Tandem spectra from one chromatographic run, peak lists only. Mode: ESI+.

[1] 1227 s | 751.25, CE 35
<290.87, 11>;<307.15, 10>;<311.22, 54>;<323.26, 52>;<325.23, 50>;<327.17, 15>;<335.16, 18>;<347.33, 13>;<352.93, 11>;<434.99, 10>;<455.20, 8>;<485.21, 8>;<493.26, 8>;<523.31, 12>;<537.10, 8>;<541.17, 19>;<558.99, 100>;<733.24, 8>

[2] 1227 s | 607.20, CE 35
<363.20, 10>;<395.19, 100>;<396.26, 3>

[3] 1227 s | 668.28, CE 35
<191.28, 27>;<209.35, 58>;<231.20, 17>;<388.97, 64>;<402.97, 11>;<406.89, 55>;<421.20, 28>;<422.79, 12>;<424.80, 37>;<439.13, 24>;<457.14, 18>;<506.04, 16>;<537.82, 11>;<553.21, 12>;<614.98, 16>;<632.31, 20>;<632.97, 89>;<650.17, 100>

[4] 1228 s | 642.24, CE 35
<191.25, 20>;<379.16, 33>;<397.25, 25>;<430.30, 41>;<438.18, 25>;<466.26, 22>;<480.15, 34>;<531.49, 25>;<551.81, 18>;<554.16, 34>;<557.43, 23>;<558.92, 69>;<561.66, 19>;<583.48, 16>;<606.81, 52>;<610.03, 30>;<614.21, 49>;<624.18, 100>

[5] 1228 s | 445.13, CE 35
<145.27, 9>;<177.21, 100>;<268.31, 7>;<268.96, 35>;<283.35, 2>;<312.92, 4>;<335.13, 13>;<353.05, 95>;<361.06, 4>;<363.97, 6>;<381.48, 2>;<383.17, 3>;<409.26, 6>;<417.23, 2>;<426.84, 47>;<436.86, 5>

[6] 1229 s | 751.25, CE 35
<290.84, 19>;<311.17, 69>;<323.20, 66>;<325.24, 26>;<333.21, 20>;<335.35, 16>;<347.31, 25>;<401.29, 29>;<416.90, 22>;<419.47, 21>;<476.41, 24>;<523.08, 27>;<537.21, 18>;<541.04, 40>;<559.04, 100>;<589.02, 21>;<656.70, 21>;<732.99, 33>

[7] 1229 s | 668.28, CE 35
<191.13, 34>;<209.23, 51>;<231.00, 26>;<248.97, 22>;<260.90, 14>;<370.94, 25>;<389.11, 55>;<406.43, 29>;<407.14, 62>;<421.23, 20>;<424.86, 61>;<438.10, 13>;<439.03, 40>;<456.82, 56>;<474.08, 21>;<632.58, 90>;<633.20, 93>;<650.10, 100>

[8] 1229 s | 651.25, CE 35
<227.19, 14>;<399.41, 27>;<403.01, 13>;<424.66, 21>;<457.13, 59>;<475.10, 49>;<485.78, 10>;<488.97, 14>;<502.62, 20>;<559.81, 11>;<586.93, 15>;<589.19, 12>;<607.29, 12>;<617.53, 18>;<619.12, 100>;<632.47, 21>;<633.21, 47>;<637.34, 12>

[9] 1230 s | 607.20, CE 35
<363.13, 9>;<395.16, 100>;<396.27, 6>;<575.20, 2>;<591.28, 2>

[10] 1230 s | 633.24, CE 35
<191.39, 4>;<209.17, 100>;<395.05, 2>;<420.75, 3>;<439.37, 4>;<457.33, 3>;<544.26, 4>;<589.10, 2>;<600.88, 6>;<614.56, 5>;<615.23, 6>;<620.81, 7>

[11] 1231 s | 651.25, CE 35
<227.03, 13>;<388.88, 16>;<399.08, 49>;<414.72, 8>;<424.87, 19>;<443.41, 20>;<457.05, 100>;<461.26, 8>;<475.00, 34>;<489.08, 24>;<492.87, 12>;<503.17, 18>;<553.59, 8>;<570.07, 35>;<601.17, 13>;<615.16, 21>;<619.15, 65>;<633.23, 53>

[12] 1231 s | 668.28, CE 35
<191.23, 38>;<209.05, 45>;<231.05, 21>;<248.96, 17>;<370.85, 13>;<389.06, 32>;<406.91, 45>;<421.07, 16>;<424.80, 26>;<439.13, 16>;<456.70, 22>;<457.39, 13>;<474.21, 9>;<475.24, 9>;<614.89, 13>;<631.82, 11>;<632.94, 100>;<650.00, 75>

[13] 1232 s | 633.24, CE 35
<191.28, 8>;<209.16, 100>;<277.27, 2>;<397.11, 3>;<439.30, 3>;<457.06, 4>;<484.78, 2>;<493.78, 3>;<500.95, 5>;<536.04, 4>;<542.79, 2>;<544.07, 4>;<586.09, 2>;<589.11, 3>;<591.55, 4>;<597.32, 8>;<615.13, 6>;<616.33, 3>

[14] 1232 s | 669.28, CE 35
<191.20, 24>;<192.25, 21>;<209.22, 20>;<210.31, 21>;<330.87, 25>;<389.04, 19>;<390.00, 22>;<407.58, 40>;<421.18, 16>;<422.21, 19>;<424.88, 33>;<425.63, 23>;<440.13, 49>;<475.33, 33>;<507.18, 75>;<520.81, 16>;<633.88, 91>;<651.17, 100>

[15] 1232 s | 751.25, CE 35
<289.07, 23>;<306.97, 22>;<323.28, 26>;<345.12, 20>;<347.32, 21>;<349.12, 27>;<381.36, 21>;<425.75, 25>;<451.97, 27>;<455.12, 47>;<465.18, 35>;<553.83, 39>;<559.14, 23>;<589.42, 61>;<707.28, 35>;<712.78, 23>;<719.38, 23>;<733.12, 100>

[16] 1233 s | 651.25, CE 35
<381.39, 11>;<387.01, 11>;<399.30, 32>;<425.13, 14>;<439.13, 18>;<457.07, 100>;<475.09, 48>;<485.25, 12>;<489.35, 12>;<496.58, 10>;<560.65, 9>;<581.87, 10>;<607.22, 22>;<619.22, 86>;<628.06, 31>;<631.78, 21>;<633.30, 98>;<638.03, 14>

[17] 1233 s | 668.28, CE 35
<191.23, 27>;<209.25, 43>;<230.99, 20>;<353.26, 12>;<388.90, 37>;<406.76, 49>;<420.97, 14>;<424.70, 21>;<438.57, 15>;<439.20, 17>;<456.98, 49>;<473.94, 8>;<492.25, 9>;<607.85, 9>;<614.89, 9>;<632.38, 34>;<633.00, 100>;<650.25, 85>

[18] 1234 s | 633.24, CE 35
<191.31, 14>;<209.29, 100>;<271.25, 3>;<291.52, 2>;<406.99, 2>;<420.72, 3>;<439.00, 7>;<456.08, 4>;<457.06, 10>;<501.15, 7>;<509.31, 3>;<517.15, 2>;<536.09, 3>;<544.96, 6>;<551.89, 3>;<597.35, 17>;<615.00, 16>;<620.58, 4>

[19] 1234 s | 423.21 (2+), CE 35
<147.17, 3>;<218.22, 2>;<405.22, 100>;<414.21, 42>;<592.16, 4>;<663.25, 11>

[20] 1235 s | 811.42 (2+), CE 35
<666.40, 23>;<680.19, 57>;<680.98, 23>;<722.80, 15>;<723.44, 7>;<728.19, 6>;<736.72, 100>;<737.43, 41>;<788.43, 29>;<793.63, 13>;<995.44, 5>;<1065.53, 6>;<1066.45, 9>;<1164.54, 11>;<1165.54, 23>;<1166.59, 4>;<1222.54, 7>;<1223.58, 5>

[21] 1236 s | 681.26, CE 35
<257.11, 30>;<262.12, 23>;<338.14, 25>;<371.13, 68>;<422.25, 37>;<433.08, 48>;<455.07, 31>;<474.38, 26>;<512.50, 65>;<527.24, 55>;<550.83, 27>;<604.10, 55>;<617.34, 26>;<622.75, 39>;<649.25, 100>;<653.32, 34>;<662.92, 62>;<666.31, 24>

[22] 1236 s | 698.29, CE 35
<229.42, 6>;<233.23, 12>;<306.99, 7>;<325.24, 25>;<342.97, 61>;<402.89, 8>;<457.88, 7>;<488.05, 7>;<501.03, 26>;<518.62, 100>;<519.33, 8>;<535.75, 8>;<549.04, 10>;<565.39, 15>;<616.65, 12>;<663.29, 7>;<680.31, 63>;<681.30, 8>

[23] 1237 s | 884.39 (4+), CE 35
<848.99, 59>;<849.70, 49>;<852.13, 64>;<856.43, 60>;<869.02, 49>;<1071.67, 45>;<1086.93, 47>;<1092.95, 52>;<1097.97, 43>;<1114.63, 46>;<1118.84, 52>;<1121.38, 57>;<1124.78, 58>;<1129.99, 90>;<1130.87, 98>;<1135.76, 100>;<1136.71, 78>;<1141.75, 76>

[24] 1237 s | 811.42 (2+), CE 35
<666.20, 13>;<667.01, 5>;<680.20, 53>;<680.95, 10>;<722.77, 13>;<728.12, 7>;<736.72, 100>;<737.55, 26>;<788.52, 25>;<793.14, 4>;<793.75, 9>;<1065.39, 5>;<1066.49, 9>;<1164.43, 8>;<1165.47, 17>;<1166.53, 5>;<1221.53, 4>;<1222.55, 8>

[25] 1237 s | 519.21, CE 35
<169.22, 3>;<177.38, 3>;<205.09, 3>;<209.23, 9>;<215.04, 7>;<233.20, 10>;<251.18, 23>;<289.40, 2>;<307.10, 17>;<325.14, 58>;<343.22, 100>;<352.68, 3>;<367.11, 10>;<395.08, 4>;<420.94, 3>;<465.44, 6>;<483.15, 11>;<501.21, 43>

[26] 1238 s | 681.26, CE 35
<235.14, 33>;<374.30, 27>;<401.55, 24>;<519.14, 65>;<524.15, 22>;<526.26, 71>;<532.60, 39>;<567.46, 25>;<595.33, 23>;<616.86, 39>;<619.47, 53>;<623.20, 32>;<625.41, 41>;<649.45, 22>;<653.26, 23>;<657.63, 22>;<663.07, 23>;<670.02, 100>

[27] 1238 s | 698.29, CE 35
<307.23, 5>;<325.10, 17>;<333.15, 3>;<342.86, 32>;<343.55, 3>;<425.17, 4>;<427.04, 5>;<482.79, 6>;<484.13, 4>;<501.11, 39>;<517.59, 8>;<518.65, 100>;<519.37, 6>;<522.21, 4>;<565.42, 5>;<566.27, 5>;<624.50, 5>;<680.38, 10>

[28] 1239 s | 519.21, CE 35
<169.20, 5>;<185.05, 3>;<187.29, 4>;<205.19, 3>;<209.35, 3>;<215.16, 9>;<233.13, 8>;<251.20, 27>;<269.03, 5>;<289.22, 4>;<307.19, 14>;<325.17, 64>;<339.95, 3>;<343.14, 100>;<367.16, 20>;<465.14, 3>;<483.12, 13>;<501.20, 44>

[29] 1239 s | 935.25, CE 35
<334.14, 39>;<363.14, 12>;<438.12, 40>;<441.29, 27>;<465.12, 67>;<489.97, 23>;<502.05, 24>;<567.14, 18>;<596.32, 41>;<600.52, 25>;<671.09, 45>;<773.35, 28>;<819.95, 13>;<891.22, 35>;<900.40, 26>;<903.09, 13>;<913.42, 100>

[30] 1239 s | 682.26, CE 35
<357.36, 35>;<421.09, 33>;<434.33, 67>;<450.53, 43>;<456.58, 37>;<460.95, 55>;<482.78, 32>;<487.34, 68>;<520.30, 37>;<576.57, 44>;<584.24, 51>;<601.00, 36>;<615.65, 64>;<643.21, 66>;<650.05, 45>;<651.23, 32>;<656.72, 71>;<664.25, 100>

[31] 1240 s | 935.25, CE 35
<309.23, 32>;<375.11, 100>;<417.14, 22>;<477.21, 42>;<514.98, 25>;<527.10, 44>;<588.72, 25>;<602.57, 57>;<617.13, 46>;<726.66, 73>;<755.26, 63>;<773.18, 50>;<839.38, 36>;<840.06, 71>;<842.54, 71>;<870.80, 23>;<903.24, 59>

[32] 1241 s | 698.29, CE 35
<233.12, 6>;<234.45, 3>;<251.17, 5>;<325.22, 31>;<342.96, 35>;<396.41, 3>;<465.14, 4>;<482.98, 12>;<500.64, 12>;<501.25, 33>;<518.07, 42>;<518.84, 100>;<522.16, 9>;<547.88, 3>;<623.29, 3>;<635.06, 5>;<663.35, 5>;<680.27, 12>

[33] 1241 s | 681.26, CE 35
<355.55, 55>;<380.39, 23>;<448.93, 87>;<478.52, 25>;<487.27, 99>;<488.21, 58>;<498.39, 20>;<514.24, 33>;<519.23, 26>;<519.87, 20>;<595.96, 29>;<626.48, 32>;<628.80, 47>;<636.80, 33>;<638.49, 21>;<649.46, 63>;<663.21, 100>;<664.44, 34>

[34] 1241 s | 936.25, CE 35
<310.20, 33>;<334.21, 82>;<346.34, 9>;<358.28, 28>;<526.19, 60>;<532.60, 26>;<548.27, 100>;<723.06, 65>;<759.35, 27>;<799.39, 28>;<804.42, 32>;<816.24, 44>;<865.19, 43>;<898.95, 34>;<908.80, 61>;<918.49, 10>

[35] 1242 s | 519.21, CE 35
<187.28, 4>;<205.34, 3>;<209.19, 5>;<215.27, 3>;<219.12, 3>;<233.15, 11>;<251.07, 25>;<307.15, 10>;<325.18, 50>;<343.11, 100>;<344.39, 4>;<348.46, 3>;<367.02, 16>;<420.61, 4>;<458.38, 3>;<461.62, 3>;<483.22, 6>;<501.15, 45>

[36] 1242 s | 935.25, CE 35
<331.25, 14>;<492.22, 15>;<595.47, 100>;<613.07, 39>;<670.22, 15>;<676.00, 10>;<721.05, 7>;<741.29, 16>;<754.62, 63>;<773.19, 20>;<781.06, 13>;<882.33, 8>;<914.49, 23>;<916.54, 15>

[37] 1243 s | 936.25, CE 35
<292.32, 28>;<300.38, 22>;<309.05, 36>;<310.07, 37>;<332.99, 74>;<333.91, 34>;<375.30, 63>;<430.11, 42>;<441.95, 29>;<465.01, 100>;<614.31, 43>;<670.26, 33>;<738.50, 50>;<786.26, 37>;<810.09, 45>;<814.27, 43>;<853.24, 86>;<867.32, 33>

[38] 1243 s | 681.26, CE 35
<437.51, 21>;<449.96, 20>;<487.18, 92>;<488.12, 34>;<499.61, 18>;<512.33, 21>;<514.23, 24>;<515.21, 34>;<549.48, 28>;<564.02, 32>;<593.09, 27>;<615.59, 19>;<629.12, 35>;<634.84, 98>;<637.29, 34>;<663.11, 100>;<665.15, 30>;<666.99, 22>

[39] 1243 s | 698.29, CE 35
<215.18, 3>;<232.85, 4>;<250.98, 5>;<325.12, 22>;<333.19, 5>;<341.46, 3>;<342.94, 32>;<427.20, 5>;<483.17, 10>;<500.59, 6>;<501.21, 36>;<517.89, 8>;<518.70, 100>;<536.15, 4>;<551.11, 6>;<663.31, 4>;<679.44, 4>;<680.39, 10>

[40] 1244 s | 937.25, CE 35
<330.90, 57>;<334.54, 29>;<374.92, 22>;<431.20, 34>;<443.55, 69>;<501.34, 27>;<599.54, 100>;<618.42, 30>;<669.64, 9>;<671.36, 60>;<755.16, 85>;<775.25, 57>;<787.40, 46>;<834.66, 34>;<893.42, 22>;<919.58, 23>

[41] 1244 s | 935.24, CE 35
<562.98, 11>;<626.68, 48>;<906.24, 100>;<917.34, 29>

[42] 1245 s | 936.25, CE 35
<309.27, 37>;<332.65, 66>;<375.27, 73>;<375.90, 25>;<465.14, 100>;<466.38, 57>;<588.56, 22>;<626.97, 14>;<690.35, 13>;<736.84, 19>;<751.63, 16>;<780.34, 23>;<821.46, 58>;<828.37, 26>;<904.00, 68>;<911.71, 50>;<913.79, 36>;<916.60, 26>

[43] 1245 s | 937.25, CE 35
<333.24, 9>;<629.59, 40>;<744.93, 52>;<905.26, 23>;<918.95, 100>

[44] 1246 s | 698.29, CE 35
<233.10, 5>;<250.92, 6>;<268.82, 6>;<325.17, 19>;<342.86, 44>;<343.49, 5>;<426.96, 5>;<451.21, 5>;<456.28, 4>;<482.83, 11>;<501.16, 53>;<518.11, 14>;<518.71, 100>;<522.33, 4>;<536.18, 5>;<553.34, 6>;<652.45, 4>;<680.13, 9>

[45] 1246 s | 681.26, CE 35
<294.63, 25>;<421.79, 36>;<433.55, 43>;<440.28, 25>;<449.08, 53>;<487.38, 72>;<506.20, 30>;<515.46, 100>;<519.09, 26>;<532.13, 33>;<600.40, 28>;<614.17, 47>;<615.08, 42>;<619.63, 41>;<637.28, 40>;<648.96, 35>;<662.99, 71>;<663.60, 25>

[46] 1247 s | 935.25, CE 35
<333.31, 97>;<375.15, 100>;<384.11, 20>;<577.26, 25>;<611.07, 76>;<627.09, 34>;<635.10, 39>;<645.64, 20>;<659.71, 18>;<663.92, 41>;<685.63, 11>;<696.39, 91>;<860.50, 30>;<866.22, 90>;<874.17, 18>;<902.43, 82>

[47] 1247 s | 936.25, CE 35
<319.35, 36>;<333.28, 13>;<466.14, 42>;<512.55, 44>;<523.19, 47>;<556.39, 35>;<687.83, 18>;<714.44, 13>;<742.05, 53>;<760.06, 33>;<774.26, 71>;<804.60, 47>;<869.77, 49>;<896.30, 100>;<917.44, 49>;<918.45, 40>

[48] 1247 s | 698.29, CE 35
<325.22, 52>;<342.81, 12>;<360.60, 21>;<381.34, 13>;<409.05, 11>;<450.23, 14>;<501.13, 45>;<518.32, 41>;<519.09, 100>;<523.68, 10>;<541.01, 12>;<565.54, 10>;<590.07, 8>;<622.27, 10>;<653.36, 29>;<672.25, 14>;<680.49, 50>;<681.30, 15>

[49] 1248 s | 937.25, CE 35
<353.26, 98>;<459.48, 37>;<467.37, 52>;<505.33, 11>;<553.91, 100>;<621.89, 33>;<628.26, 39>;<638.29, 28>;<749.31, 21>;<758.90, 15>;<817.39, 49>;<875.29, 39>;<893.20, 42>;<919.10, 74>

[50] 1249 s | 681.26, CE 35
<240.96, 18>;<450.29, 21>;<487.31, 100>;<506.44, 45>;<515.37, 47>;<521.21, 26>;<531.79, 35>;<539.88, 17>;<552.37, 17>;<619.35, 22>;<619.98, 18>;<631.21, 24>;<635.04, 31>;<642.79, 24>;<650.77, 30>;<661.21, 19>;<663.11, 71>;<664.12, 18>

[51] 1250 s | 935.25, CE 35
<345.24, 26>;<374.98, 10>;<576.45, 8>;<590.39, 12>;<598.83, 30>;<632.16, 13>;<656.24, 100>;<670.53, 13>;<677.77, 30>;<693.26, 33>;<759.47, 27>;<773.10, 14>;<821.85, 53>;<874.26, 73>;<892.29, 30>;<899.86, 8>;<901.20, 17>;<905.57, 43>

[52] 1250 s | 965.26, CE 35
<332.69, 17>;<464.76, 16>;<473.37, 16>;<502.23, 17>;<584.06, 34>;<662.75, 14>;<663.62, 24>;<724.50, 41>;<728.89, 36>;<745.69, 18>;<785.10, 100>;<794.67, 55>;<803.44, 28>;<896.60, 88>;<930.92, 23>;<933.56, 18>;<947.60, 33>;<948.47, 51>

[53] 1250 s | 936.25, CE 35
<375.24, 22>;<412.30, 36>;<462.28, 6>;<538.92, 10>;<690.26, 10>;<753.66, 54>;<770.58, 23>;<856.38, 34>;<892.19, 38>;<895.94, 100>;<908.43, 21>;<911.36, 5>

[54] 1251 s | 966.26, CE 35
<296.24, 29>;<342.05, 13>;<347.29, 4>;<398.94, 17>;<465.33, 9>;<658.49, 13>;<772.14, 35>;<826.59, 13>;<844.38, 10>;<877.18, 26>;<880.64, 21>;<885.19, 60>;<919.98, 31>;<934.31, 19>;<937.90, 37>;<948.18, 16>;<950.55, 100>

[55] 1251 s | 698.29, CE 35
<343.04, 38>;<387.28, 21>;<463.93, 18>;<483.42, 14>;<501.16, 100>;<502.68, 49>;<518.70, 94>;<520.32, 19>;<536.08, 18>;<536.77, 14>;<539.05, 21>;<557.49, 12>;<607.87, 18>;<624.89, 14>;<631.64, 16>;<662.33, 14>;<663.25, 46>;<680.21, 66>

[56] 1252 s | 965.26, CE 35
<290.13, 37>;<361.21, 8>;<375.11, 50>;<696.54, 11>;<755.27, 25>;<772.45, 14>;<788.94, 30>;<803.11, 100>;<897.27, 35>;<929.18, 26>;<929.80, 18>;<933.47, 20>;<946.69, 43>;<947.33, 78>

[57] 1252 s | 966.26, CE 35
<332.66, 28>;<484.35, 24>;<590.15, 100>;<596.37, 22>;<627.01, 18>;<728.06, 63>;<765.66, 50>;<787.30, 11>;<913.29, 34>;<933.97, 48>;<943.94, 38>;<948.52, 62>

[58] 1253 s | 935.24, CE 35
<334.22, 15>;<525.76, 24>;<613.04, 18>;<629.66, 20>;<676.24, 19>;<756.81, 6>;<761.20, 13>;<771.13, 9>;<822.50, 17>;<823.33, 22>;<833.28, 59>;<845.54, 18>;<888.75, 91>;<896.92, 10>;<897.97, 53>;<899.82, 9>;<902.50, 100>;<917.44, 9>

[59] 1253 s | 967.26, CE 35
<442.28, 53>;<500.98, 10>;<631.13, 14>;<706.58, 4>;<724.57, 6>;<740.33, 9>;<747.55, 15>;<787.23, 21>;<788.79, 8>;<804.94, 100>;<805.57, 60>;<824.00, 16>;<863.31, 10>;<879.79, 18>;<903.60, 34>;<910.49, 9>;<922.74, 54>;<949.41, 21>

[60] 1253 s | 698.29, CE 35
<208.03, 14>;<215.38, 20>;<317.39, 24>;<343.21, 25>;<436.37, 18>;<466.14, 36>;<501.21, 24>;<502.09, 51>;<503.27, 21>;<518.81, 100>;<539.16, 18>;<541.30, 19>;<553.66, 54>;<632.02, 15>;<645.16, 26>;<662.44, 28>;<680.33, 45>;<681.19, 22>

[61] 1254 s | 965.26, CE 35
<339.60, 100>;<345.28, 54>;<375.14, 58>;<465.06, 54>;<521.51, 13>;<634.75, 19>;<792.27, 49>;<888.17, 61>;<933.28, 13>

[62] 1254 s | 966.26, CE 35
<273.95, 27>;<319.14, 36>;<333.19, 30>;<338.79, 41>;<359.83, 27>;<465.11, 73>;<466.13, 25>;<472.81, 70>;<531.55, 46>;<598.06, 29>;<627.21, 35>;<803.54, 40>;<813.17, 100>;<827.39, 47>;<883.68, 33>;<908.29, 37>;<934.33, 29>;<935.92, 37>

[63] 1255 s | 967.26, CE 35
<447.30, 19>;<507.35, 38>;<643.45, 32>;<672.38, 19>;<701.25, 11>;<769.09, 8>;<787.67, 21>;<801.27, 50>;<805.47, 31>;<883.20, 19>;<910.43, 9>;<922.34, 22>;<931.39, 69>;<943.09, 82>;<949.40, 100>

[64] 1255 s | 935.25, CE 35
<333.16, 79>;<389.08, 8>;<437.36, 31>;<525.83, 29>;<576.43, 49>;<640.75, 100>;<705.34, 45>;<772.77, 32>;<908.21, 65>;<917.36, 36>

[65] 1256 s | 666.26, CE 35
<225.18, 67>;<293.30, 38>;<367.30, 36>;<387.17, 46>;<407.02, 98>;<424.69, 38>;<454.33, 33>;<487.28, 55>;<502.13, 45>;<561.70, 38>;<579.37, 51>;<608.12, 31>;<612.30, 34>;<629.04, 74>;<630.26, 100>;<634.37, 45>;<649.09, 39>;<656.33, 33>

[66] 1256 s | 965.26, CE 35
<375.30, 52>;<461.22, 63>;<465.05, 32>;<495.23, 22>;<596.66, 23>;<672.74, 35>;<687.72, 43>;<731.43, 25>;<745.15, 100>;<771.02, 20>;<789.11, 36>;<803.47, 34>;<904.26, 29>;<921.14, 21>;<947.74, 22>

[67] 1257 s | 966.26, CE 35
<332.23, 33>;<333.04, 11>;<339.00, 17>;<359.04, 11>;<368.98, 5>;<394.19, 10>;<558.49, 100>;<620.17, 5>;<640.30, 31>;<666.20, 5>;<781.57, 24>;<790.84, 42>;<799.70, 20>;<813.01, 46>;<864.27, 47>;<923.58, 38>;<933.87, 9>;<949.68, 13>

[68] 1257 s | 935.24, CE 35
<278.07, 87>;<342.27, 100>;<374.93, 40>;<464.74, 44>;<575.96, 66>;<676.45, 98>;<688.96, 84>;<727.56, 52>;<891.55, 28>;<917.12, 53>

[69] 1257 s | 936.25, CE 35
<318.96, 58>;<333.33, 47>;<346.39, 14>;<429.08, 20>;<464.96, 71>;<466.14, 40>;<470.15, 41>;<497.21, 14>;<598.14, 20>;<801.22, 40>;<829.51, 14>;<845.30, 100>;<850.86, 20>;<903.84, 45>;<915.19, 59>;<918.30, 75>

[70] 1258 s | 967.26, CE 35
<549.34, 58>;<706.37, 61>;<755.43, 100>;<798.49, 43>;<805.35, 55>;<816.33, 11>;<853.55, 55>;<870.16, 15>;<925.59, 31>;<937.97, 93>;<949.23, 11>

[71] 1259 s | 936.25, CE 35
<309.23, 26>;<309.98, 18>;<332.01, 24>;<334.24, 32>;<375.26, 26>;<465.13, 55>;<466.08, 53>;<548.12, 11>;<602.32, 21>;<626.92, 19>;<646.30, 15>;<723.19, 17>;<742.25, 12>;<793.58, 26>;<876.68, 100>;<891.81, 40>;<903.03, 55>;<904.46, 16>

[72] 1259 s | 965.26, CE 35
<353.56, 41>;<492.26, 77>;<497.30, 22>;<577.32, 59>;<600.87, 9>;<623.74, 56>;<682.37, 39>;<770.50, 13>;<789.71, 13>;<851.51, 88>;<873.48, 38>;<877.26, 100>;<878.86, 21>;<933.38, 19>;<947.21, 32>;<954.11, 40>

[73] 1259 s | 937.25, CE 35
<310.14, 40>;<466.44, 21>;<592.10, 34>;<703.71, 55>;<730.20, 17>;<775.23, 35>;<791.14, 19>;<819.06, 33>;<861.05, 21>;<883.19, 50>;<896.76, 100>

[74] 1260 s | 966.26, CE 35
<497.84, 72>;<680.25, 22>;<799.99, 100>;<811.29, 43>;<834.63, 73>;<848.67, 50>;<916.16, 25>;<917.99, 41>;<921.58, 29>;<948.93, 46>

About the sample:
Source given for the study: Spinacia oleracea
Mass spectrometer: LTQ-FT (Thermo Fisher Scientific)
Sample: tissue: leaf; cultivar: Nihon; organism: Spinacia oleracea
Dataset: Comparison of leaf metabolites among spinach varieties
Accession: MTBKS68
